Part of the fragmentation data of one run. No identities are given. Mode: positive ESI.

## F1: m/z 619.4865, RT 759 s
619.492 | 100; 540.005 | 41; 558.018 | 17; 477.989 | 13; 425.362 | 12
455.981 | 10

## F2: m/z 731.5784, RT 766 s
731.577 | 100; 184.074 | 87; 729.562 | 17; 615.498 | 9; 185.076 | 7
321.243 | 5; 559.431 | 5; 411.352 | 4

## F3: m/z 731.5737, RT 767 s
731.579 | 100; 184.073 | 87; 729.563 | 21; 321.239 | 11; 185.075 | 9
475.342 | 9; 293.209 | 5; 728.501 | 5; 125.000 | 4

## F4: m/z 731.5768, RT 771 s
184.075 | 100; 731.578 | 80; 321.236 | 9; 729.571 | 5; 439.372 | 4

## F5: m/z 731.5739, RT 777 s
184.073 | 100; 731.584 | 71; 321.241 | 14; 411.349 | 10; 475.343 | 8
265.181 | 7; 729.583 | 7; 322.246 | 4

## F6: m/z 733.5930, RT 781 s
184.074 | 100; 733.595 | 70; 731.578 | 47; 185.078 | 7; 321.236 | 6
731.503 | 4; 411.353 | 4; 211.201 | 3; 439.381 | 3; 475.343 | 3

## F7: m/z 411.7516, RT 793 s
184.074 | 100; 125.001 | 21; 86.098 | 20; 191.004 | 14; 155.001 | 12
176.990 | 12; 163.016 | 12; 140.984 | 8; 189.008 | 8; 184.990 | 8

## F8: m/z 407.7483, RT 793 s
184.074 | 100; 163.015 | 33; 125.000 | 30; 189.007 | 22; 86.098 | 22
131.001 | 22; 185.013 | 21; 176.988 | 17; 181.028 | 17; 140.986 | 17

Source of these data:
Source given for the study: food metagenome
Instrument: maXis
Sample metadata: extract: ethanol; material: Cheese_goat_soft_not_bloomy; food description: herbed goat cheese; method: C18 RP-UHPLC, positive mode LC-MS/MS, Bruker maXis Impact
Project: GFOP - Food - Plate22 grain complex
